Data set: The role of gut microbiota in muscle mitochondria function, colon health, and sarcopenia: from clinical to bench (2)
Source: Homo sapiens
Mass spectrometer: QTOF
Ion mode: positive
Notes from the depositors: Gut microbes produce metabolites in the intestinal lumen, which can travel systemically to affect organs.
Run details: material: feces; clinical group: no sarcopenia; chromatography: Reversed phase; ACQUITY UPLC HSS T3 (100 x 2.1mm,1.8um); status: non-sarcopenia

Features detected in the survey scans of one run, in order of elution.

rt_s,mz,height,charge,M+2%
8,925.0,2.6e2,-,-
13,960.0,3.1e2,-,-
19,925.0,2.7e2,-,-
35,960.0,3.1e2,-,-
41,139.9,1.7e3,-,-
41,285.0,1.5e3,-,-
41,443.0,1.3e3,-,-
41,207.1,5.8e2,-,-
41,525.0,5.6e2,-,-
41,618.9,5.3e2,-,-
41,381.0,5.0e2,-,-
41,199.1,4.0e2,-,-
42,540.9,1.6e3,-,-
42,223.0,1.2e3,-,-
42,638.9,8.4e2,-,-
42,460.9,7.6e2,-,-
42,542.9,5.7e2,-,-
42,302.9,5.4e2,-,-
42,562.9,5.2e2,-,-
42,465.0,4.1e2,-,-
42,594.9,2.1e3,-,-
42,474.9,2.0e3,1,-
42,610.8,2.0e3,-,-
42,578.9,1.8e3,-,-
42,480.9,1.4e3,-,-
42,416.9,1.0e3,-,-
42,382.9,9.6e2,-,-
42,558.9,9.6e2,-,-
42,220.9,8.5e2,-,-
42,430.9,8.4e2,-,-
42,596.9,8.2e2,-,-
42,654.9,7.4e2,-,-
42,736.9,6.6e2,-,-
42,400.9,6.0e2,-,-
42,237.9,5.3e2,-,-
42,298.1,2.8e2,-,-
43,236.9,1.6e3,-,-
43,572.9,1.0e3,-,-
43,528.8,9.7e2,-,-
43,514.9,9.1e2,-,-
43,476.9,7.3e2,-,-
43,574.9,5.5e2,-,-
43,463.0,5.6e2,-,-
44,212.8,1.1e3,-,-
44,166.0,6.3e2,-,-
44,226.9,4.4e2,-,-
45,112.9,1.9e3,-,-
45,114.9,9.6e2,-,-
45,252.0,5.1e2,-,-
45,261.9,3.2e2,-,-
45,102.1,4.9e2,-,-
47,474.9,8.9e2,-,-
47,458.9,7.1e2,-,-
47,556.9,6.7e2,-,-
48,414.9,9.1e2,-,-
48,512.9,8.4e2,-,-
48,496.9,7.8e2,-,-
48,334.9,7.0e2,-,-
48,610.8,5.9e2,-,-
48,318.9,5.9e2,-,-
48,141.0,4.7e2,-,-
48,300.9,7.0e2,-,-
49,199.1,1.3e3,-,-
49,192.0,6.8e2,-,-
49,260.1,1.4e3,-,-
49,187.1,8.2e2,-,-
49,334.2,7.8e2,-,-
49,289.2,7.5e2,-,-
49,194.0,5.8e2,-,-
49,107.1,5.6e2,-,-
50,94.1,2.2e3,-,-
50,294.0,2.0e3,-,-
50,310.2,1.8e3,-,-
50,124.0,1.6e3,-,-
50,201.2,4.2e2,-,-
50,103.1,4.0e2,-,-
50,200.2,3.4e2,-,-
50,263.2,1.9e3,-,-
50,277.2,1.9e3,-,-
50,190.1,1.7e3,-,-
50,124.0,1.6e3,-,-
50,123.1,1.6e3,-,-
50,130.1,1.5e3,-,-
50,296.2,1.4e3,-,-
50,138.1,1.4e3,-,-
50,116.1,1.1e3,-,-
50,84.1,1.0e3,-,-
50,87.0,8.9e2,-,-
50,70.1,8.3e2,-,-
50,149.1,8.2e2,-,-
50,139.0,5.1e2,-,-
50,217.0,5.1e2,-,-
50,114.1,4.8e2,-,-
50,157.1,3.6e2,-,-
51,246.1,1.4e3,-,-
51,55.1,1.2e3,-,-
51,175.1,1.2e3,-,-
51,275.2,9.3e2,-,-
51,83.1,7.0e2,-,-
51,194.1,5.0e2,-,-
51,168.1,1.4e3,-,-
51,186.1,9.3e2,-,-
51,226.1,7.1e2,-,-
52,173.1,8.7e2,-,-
53,112.1,1.9e3,-,-
53,257.0,9.4e2,-,-
53,130.5,4.8e2,-,-
53,83.0,2.0e3,-,-
53,102.1,1.5e3,-,-
53,305.0,1.3e3,-,-
53,225.0,6.8e2,-,-
53,317.0,6.7e2,-,-
54,401.0,1.8e3,1,-
54,117.0,1.6e3,-,-
54,74.5,9.9e2,-,-
54,323.0,7.9e2,-,-
54,413.0,7.6e2,-,-
54,403.0,7.5e2,-,-
54,417.0,7.3e2,-,-
54,279.0,7.0e2,-,-
54,117.0,6.0e2,-,-
54,245.2,4.3e2,-,-
54,307.0,3.7e2,-,-
54,129.5,2.1e3,-,-
54,259.0,1.9e3,-,-
54,90.5,1.9e3,-,-
54,126.1,1.6e3,-,-
54,200.2,1.5e3,-,-
54,75.0,1.4e3,-,-
54,82.0,1.1e3,-,-
54,156.1,9.2e2,-,-
54,335.0,9.1e2,-,-
54,159.2,9.0e2,-,-
54,181.0,7.8e2,-,-
54,109.1,7.6e2,-,-
54,158.2,4.5e2,-,-
54,215.0,4.1e2,-,-
54,91.5,3.6e2,-,-
55,83.5,1.1e3,-,-
55,117.1,6.4e2,-,-
55,200.2,3.9e2,-,-
55,309.1,3.6e2,-,-
55,223.1,1.2e3,-,-
55,185.2,6.3e2,-,-
55,74.0,5.9e2,-,-
56,122.5,1.2e3,-,-
56,333.0,6.7e2,-,-
56,98.5,4.9e2,-,-
56,131.1,4.4e2,-,-
56,244.0,3.5e2,-,-
56,197.0,3.4e2,-,-
56,185.1,9.9e2,-,-
56,73.1,7.3e2,-,-
56,195.0,7.0e2,-,-
57,242.0,1.2e3,-,-
57,169.1,1.0e3,-,-
57,352.0,7.5e2,-,-
57,85.1,3.4e2,-,-
57,336.0,3.1e2,-,-
57,255.1,1.2e3,-,-
57,152.1,1.1e3,-,-
57,137.0,7.2e2,-,-
57,122.1,6.7e2,-,-
57,213.1,5.5e2,-,-
57,164.0,3.1e2,-,-
57,273.0,2.5e2,-,-
58,114.1,2.0e3,-,-
58,124.0,1.6e3,-,-
58,258.0,1.5e3,-,-
58,199.2,6.2e2,-,-
58,190.2,5.8e2,-,-
58,183.1,5.6e2,-,-
58,301.3,5.3e2,-,-
58,247.2,4.4e2,-,-
58,256.0,1.4e3,-,-
58,91.0,1.0e3,-,-
58,130.1,1.0e3,-,-
58,51.5,5.8e2,-,-
58,56.1,4.3e2,-,-
58,133.1,4.2e2,-,-
59,130.1,1.1e3,-,-
59,106.0,1.1e3,-,-
59,201.2,8.3e2,-,-
59,151.0,5.6e2,-,-
59,250.0,3.8e2,-,-
59,231.0,3.3e2,-,-
59,368.0,3.0e2,-,-
59,55.1,1.0e3,-,-
59,61.0,1.0e3,-,-
59,135.1,8.0e2,-,-
59,136.1,4.6e2,-,-
60,122.1,1.6e3,-,-
60,330.0,1.1e3,-,-
60,66.0,6.7e2,-,-
60,98.5,5.8e2,-,-
60,63.0,4.0e2,-,-
60,291.2,3.7e2,-,-
60,293.0,3.6e2,-,-
60,182.1,3.5e2,-,-
60,149.0,3.0e2,-,-
